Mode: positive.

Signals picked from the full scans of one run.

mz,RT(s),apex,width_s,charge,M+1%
827.817,213,4.9e3,3,-,-
707.875,213,3.0e3,2,-,-
712.043,213,1.4e4,2,3,122
199.189,213,5.1e3,5,-,-
129.979,213,4.7e3,257,-,-
713.047,213,5.1e3,2,-,-
678.771,214,6.0e3,2,-,-
848.209,214,5.9e3,2,-,-
678.576,214,5.3e3,2,-,-
847.959,214,5.2e3,3,2,74
678.969,214,4.1e3,2,-,-
678.372,214,3.4e3,3,-,-
272.936,214,9.5e3,5,-,-
648.767,214,6.0e3,2,2,60
779.397,214,1.9e4,2,3,110
594.293,214,6.3e3,2,2,77
792.384,214,4.8e3,2,3,84
590.287,214,3.5e3,2,-,-
594.544,214,6.8e3,2,-,-
590.085,214,3.1e3,2,-,-
218.151,215,6.7e3,2,-,-
112.006,216,3.1e3,85,-,-
706.877,216,3.0e3,1,2,104
894.652,216,1.0e4,2,2,69
695.885,216,6.6e3,2,2,76
894.392,216,5.7e3,3,2,169
476.909,216,3.6e3,2,3,113
714.846,216,3.1e3,2,-,-
236.164,217,5.9e3,5,-,-
904.388,217,4.7e3,2,-,-
607.552,217,3.9e3,3,2,51
723.711,217,3.6e3,3,-,-
904.132,217,3.6e3,2,2,97
885.162,217,3.3e3,2,2,67
723.512,217,3.3e3,2,-,-
607.299,217,3.2e3,3,2,103
217.104,217,5.0e3,3,-,-
295.050,217,4.7e3,3,-,-
149.060,217,1.6e4,2,1,11
199.130,217,7.3e3,1,-,-
524.853,218,1.9e4,2,1,14
525.456,218,1.3e4,3,-,-
656.814,218,7.6e3,2,-,-
517.465,218,6.2e3,3,-,-
665.297,218,4.8e3,2,-,-
532.647,218,4.4e3,2,-,-
517.659,218,4.3e3,2,-,-
532.439,218,4.2e3,1,-,-
522.062,218,4.1e3,3,-,-
521.859,218,4.1e3,3,-,-
517.270,218,3.6e3,3,-,-
661.549,218,3.5e3,3,-,-
661.315,218,3.1e3,3,-,-
517.865,218,3.1e3,2,-,-
874.075,218,1.0e4,2,3,143
665.545,218,6.4e3,2,2,49
652.065,218,6.2e3,3,2,62
525.654,218,5.7e3,3,-,-
312.152,218,5.3e3,2,1,22
868.746,218,5.0e3,3,3,159
869.764,218,4.4e3,2,-,-
881.406,218,3.3e3,2,3,145
532.846,218,3.2e3,2,-,-
736.401,218,3.4e3,2,2,64
703.574,218,3.3e3,6,-,-
875.407,218,3.3e3,2,-,-
781.591,219,4.5e3,2,-,-
218.974,219,3.9e3,2,-,-
976.735,219,3.0e3,2,-,-
331.206,219,1.6e4,3,1,19
126.991,219,5.5e3,5,-,-
781.798,219,4.6e3,2,-,-
234.206,219,4.3e3,3,-,-
331.202,219,1.6e4,2,1,19
154.990,220,3.6e3,80,-,-
147.035,220,5.2e3,92,-,-
282.907,220,4.2e3,8,-,-
239.966,221,8.8e3,124,-,-
737.400,221,1.1e4,3,-,-
884.677,221,9.8e3,3,-,-
737.233,221,7.6e3,3,3,117
884.474,221,7.4e3,3,-,-
737.052,221,6.2e3,2,-,-
885.075,221,5.4e3,3,-,-
256.954,221,4.0e3,19,-,-
885.276,221,3.7e3,3,-,-
743.892,221,3.3e3,2,-,-
184.003,221,1.6e4,288,-,-
884.882,221,1.0e4,3,-,-
884.483,221,7.5e3,3,-,-
737.737,221,6.9e3,2,-,-
736.700,221,4.2e3,1,-,-
749.684,221,3.6e3,2,3,69
562.518,221,3.5e3,3,-,-
759.570,222,3.6e3,14,-,-
249.918,222,3.1e3,32,-,-
219.899,222,3.0e3,3,-,-
257.975,223,4.8e3,15,-,-
279.096,224,7.6e3,3,-,-
176.554,224,4.5e3,20,-,-
